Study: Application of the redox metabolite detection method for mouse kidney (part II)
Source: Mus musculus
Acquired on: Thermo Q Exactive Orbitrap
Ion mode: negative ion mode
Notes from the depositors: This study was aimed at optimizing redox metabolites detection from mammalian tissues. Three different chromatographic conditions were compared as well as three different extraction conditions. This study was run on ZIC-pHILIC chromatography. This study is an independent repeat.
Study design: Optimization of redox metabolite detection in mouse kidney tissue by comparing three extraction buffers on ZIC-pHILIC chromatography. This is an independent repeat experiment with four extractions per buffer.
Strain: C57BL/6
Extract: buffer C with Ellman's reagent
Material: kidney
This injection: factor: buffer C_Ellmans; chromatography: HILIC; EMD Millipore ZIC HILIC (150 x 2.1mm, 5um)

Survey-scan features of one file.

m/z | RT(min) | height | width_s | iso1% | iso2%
331.047 | 9.61 | 1.6e5 | 10 | 16 | -
166.029 | 9.61 | 1.5e5 | 16 | - | -
315.069 | 9.61 | 1.4e5 | 9 | - | -
171.066 | 9.61 | 1.1e5 | 28 | - | -
412.063 | 9.61 | 1.1e5 | 12 | - | -
369.004 | 9.61 | 1.0e5 | 12 | - | -
254.015 | 9.61 | 1.0e5 | 17 | - | -
382.101 | 9.61 | 8.6e4 | 10 | - | -
155.108 | 9.61 | 8.4e4 | 7 | - | -
96.985 | 9.61 | 7.8e4 | 7 | - | -
298.055 | 9.61 | 7.1e4 | 6 | - | -
78.959 | 9.63 | 4.3e5 | 9 | - | -
225.099 | 9.63 | 3.9e5 | 12 | 17 | -
146.038 | 9.63 | 2.0e5 | 16 | - | -
280.020 | 9.63 | 1.9e5 | 10 | - | -
146.018 | 9.63 | 1.3e5 | 27 | - | -
144.111 | 9.63 | 1.2e5 | 19 | - | -
568.111 | 9.63 | 8.3e4 | 9 | - | -
188.963 | 9.63 | 7.8e4 | 9 | - | -
118.041 | 9.63 | 7.6e4 | 6 | - | -
574.102 | 9.63 | 7.4e4 | 7 | - | -
292.067 | 9.63 | 6.5e4 | 12 | - | -
274.950 | 9.66 | 6.1e5 | 24 | - | -
338.073 | 9.66 | 5.9e5 | 13 | 13 | -
321.131 | 9.66 | 4.8e5 | 15 | 17 | -
129.039 | 9.66 | 2.8e5 | 16 | - | -
320.062 | 9.66 | 2.3e5 | 15 | 16 | -
130.051 | 9.66 | 2.1e5 | 12 | - | -
350.073 | 9.66 | 2.1e5 | 10 | 23 | -
405.066 | 9.66 | 1.7e5 | 9 | - | -
264.109 | 9.66 | 1.4e5 | 11 | - | -
146.056 | 9.66 | 1.2e5 | 6 | - | -
330.131 | 9.66 | 9.2e4 | 9 | - | -
250.019 | 9.66 | 9.1e4 | 7 | - | -
258.038 | 9.66 | 8.9e4 | 7 | - | -
148.053 | 9.66 | 8.6e4 | 10 | - | -
348.024 | 9.66 | 7.8e4 | 7 | - | -
383.072 | 9.66 | 7.2e4 | 10 | - | -
335.075 | 9.68 | 4.6e5 | 12 | 15 | -
483.147 | 9.68 | 6.7e4 | 10 | - | -
